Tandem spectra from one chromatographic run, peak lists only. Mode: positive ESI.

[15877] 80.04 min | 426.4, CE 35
156.9;127 / 163.1;144 / 228.1;122 /
241.1;142 / 242.2;179 / 247.1;189 /
248.3;492 / 255.1;165 / 256.2;177 /
265.3;465 / 266.3;629 / 267.3;202 /
270.3;330 / 283.1;167 / 284.2;506 /
297.2;128 / 298.1;483 / 311.2;191 /
312.2;341 / 367.4;255 / 368.2;999 /
369.3;351

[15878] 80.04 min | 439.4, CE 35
334.2;53 / 380.4;999 / 381.4;290

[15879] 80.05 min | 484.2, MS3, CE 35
161.2;42 / 173.1;48 / 213.1;41 /
259.3;70 / 269.2;316 / 287.3;405 /
330.4;154 / 441.2;999

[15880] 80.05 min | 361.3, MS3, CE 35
107.0;61 / 129.0;268 / 131.1;88 /
133.1;167 / 141.0;64 / 143.0;138 /
145.1;71 / 147.1;107 / 171.1;366 /
172.9;134 / 175.1;156 / 185.2;234 /
187.0;167 / 191.1;102 / 203.3;184 /
213.4;68 / 227.3;139 / 241.4;185 /
245.2;122 / 259.0;111 / 269.2;999 /
317.5;62

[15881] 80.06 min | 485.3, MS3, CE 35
190.1;79 / 204.3;54 / 225.1;66 /
270.3;190 / 284.3;59 / 285.6;67 /
287.3;84 / 288.3;595 / 304.4;75 /
313.5;64 / 331.5;138 / 333.1;41 /
359.3;46 / 362.4;94 / 372.2;86 /
441.6;526 / 442.4;999 / 466.5;49 /
467.3;68

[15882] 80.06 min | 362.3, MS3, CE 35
115.2;483 / 117.9;613 / 122.0;185 /
128.1;363 / 129.1;527 / 138.8;302 /
157.1;376 / 179.6;301 / 197.2;349 /
202.2;691 / 204.3;349 / 219.2;535 /
228.2;658 / 245.3;702 / 269.2;905 /
270.2;363 / 296.6;254 / 306.7;373 /
321.0;282 / 344.2;999

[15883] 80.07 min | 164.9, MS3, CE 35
128.8;314 / 143.8;62 / 146.9;999

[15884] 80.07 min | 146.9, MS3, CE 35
68.8;999 / 100.2;56 / 111.0;190 /
129.0;312

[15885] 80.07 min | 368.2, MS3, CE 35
153.9;72 / 157.0;172 / 167.6;355 /
170.9;170 / 178.3;208 / 242.3;334 /
247.3;365 / 248.3;97 / 255.2;124 /
256.2;150 / 265.3;918 / 266.1;989 /
268.9;397 / 270.2;143 / 282.9;116 /
284.2;208 / 297.2;420 / 298.2;598 /
311.1;269 / 312.1;999 / 326.2;88 /
366.7;130

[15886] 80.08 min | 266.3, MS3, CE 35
61.0;230 / 94.8;292 / 96.0;347 /
135.1;102 / 140.0;146 / 157.7;49 /
178.0;120 / 179.9;453 / 182.0;356 /
191.4;126 / 248.2;999

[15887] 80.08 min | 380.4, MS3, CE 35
120.9;109 / 247.3;136 / 264.4;307 /
265.3;271 / 282.2;390 / 292.6;75 /
334.4;999 / 335.5;100 / 352.1;68 /
362.4;117

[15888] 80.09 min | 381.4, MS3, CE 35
248.3;52 / 265.4;94 / 266.3;140 /
283.2;255 / 335.4;999 / 363.2;154

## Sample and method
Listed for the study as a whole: food metagenome, blank sample
MS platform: LTQ-FT (Thermo Fisher Scientific)
Sample: food: Pork hum; organism: food metagenome
Project: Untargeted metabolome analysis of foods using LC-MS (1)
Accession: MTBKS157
